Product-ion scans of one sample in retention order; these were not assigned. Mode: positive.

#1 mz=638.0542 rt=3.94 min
Dominant, above 70% of base peak: 133.0852
Major, 30-70%: 221.1386 / 177.1111 / 89.0589
Minor, 10-30%: 635.3411 / 276.1581 / 265.1621 / 254.1423 / 243.1538 / 210.1208 / 188.1042 / 166.0912 / 131.0688 / 80.0551

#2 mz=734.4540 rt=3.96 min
Dominant, above 70% of base peak: 215.1276
Major, 30-70%: 734.4578
Minor, 10-30%: 635.6501 / 581.3115 / 525.2667 / 495.9710 / 439.2643 / 426.6816 / 265.1554 / 259.1533 / 216.1283 / 177.1082 / 160.1153 / 133.0844

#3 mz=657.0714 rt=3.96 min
Dominant, above 70% of base peak: 133.0853 / 89.0581
Major, 30-70%: 177.1108
Minor, 10-30%: 655.4191 / 651.7187 / 651.3967 / 645.7498 / 498.2198 / 243.1503 / 188.1059 / 144.0750 / 134.0882 / 124.0791 / 102.0665

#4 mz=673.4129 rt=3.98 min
Dominant, above 70% of base peak: 133.0850
Major, 30-70%: 276.1544 / 89.0599
Minor, 10-30%: 535.2802 / 369.7729 / 296.1873 / 283.1117 / 261.0917 / 254.1514 / 243.1157 / 221.1360 / 215.1312 / 168.1082 / 93.0717

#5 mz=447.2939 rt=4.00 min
Dominant, above 70% of base peak: 447.2939 / 428.3176
Minor, 10-30%: 429.3246 / 128.0686
Trace, below 10%: 445.2527 / 430.3209 / 428.1705 / 369.2193 / 305.1844 / 181.0883 / 161.1304 / 156.1057 / 133.0872 / 126.0830

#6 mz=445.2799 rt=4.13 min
Dominant, above 70% of base peak: 445.2813
Minor, 10-30%: 428.3121 / 427.2879 / 422.4597 / 401.1585 / 221.1380 / 157.0887
Trace, below 10%: 443.1833 / 426.3721 / 342.2283 / 339.9798 / 142.9328 / 138.0935 / 123.1131

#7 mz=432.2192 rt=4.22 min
Dominant, above 70% of base peak: 235.1294
Major, 30-70%: 295.1518
Minor, 10-30%: 430.3207 / 414.2460 / 355.1538 / 338.2855 / 323.1424 / 296.1556 / 291.1581 / 222.9195 / 175.1128 / 133.1006 / 131.0799 / 119.0834

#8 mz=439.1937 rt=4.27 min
Dominant, above 70% of base peak: 439.1951
Minor, 10-30%: 437.1915 / 379.1723 / 320.1592 / 292.3182 / 225.1534 / 119.0843
Trace, below 10%: 385.2415 / 380.1696 / 373.9773 / 293.1772 / 279.1689 / 207.1749 / 184.1098

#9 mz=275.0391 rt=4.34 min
Dominant, above 70% of base peak: 158.9761
Major, 30-70%: 160.9738
Minor, 10-30%: 275.0394 / 212.2000 / 129.0719
Trace, below 10%: 273.2573 / 269.0376 / 256.1718 / 213.2033 / 209.0876 / 196.9940 / 126.0018 / 91.0532 / 89.0355

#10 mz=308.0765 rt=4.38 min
Dominant, above 70% of base peak: 160.9731
Major, 30-70%: 277.0353 / 275.0393 / 158.9751 / 129.0687
Minor, 10-30%: 279.0378 / 130.0720
Trace, below 10%: 285.2054 / 229.9459 / 201.0894 / 162.9692 / 130.0079 / 126.0912 / 95.0868

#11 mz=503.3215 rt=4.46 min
Dominant, above 70% of base peak: 503.3169
Minor, 10-30%: 501.2720 / 500.2688 / 454.1298 / 387.2401 / 349.2657 / 215.0802 / 163.1142 / 161.1319 / 146.9780 / 139.1129 / 124.0840 / 98.0603 / 89.0602

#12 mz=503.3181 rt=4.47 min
Dominant, above 70% of base peak: 503.3205
Minor, 10-30%: 485.3406 / 448.2495 / 168.0939 / 133.0875 / 123.0818 / 89.0595
Trace, below 10%: 459.1185 / 424.3232 / 287.0798 / 201.1324 / 159.1144 / 155.0751 / 145.0665

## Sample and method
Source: Homo sapiens
Instrument: maXis impact HD
Study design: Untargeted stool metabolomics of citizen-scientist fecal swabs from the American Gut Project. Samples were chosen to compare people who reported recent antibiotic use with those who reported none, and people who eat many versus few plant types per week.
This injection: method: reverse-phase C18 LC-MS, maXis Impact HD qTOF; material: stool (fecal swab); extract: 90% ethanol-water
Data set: American Gut Phase 1 - Metabolomics
Repository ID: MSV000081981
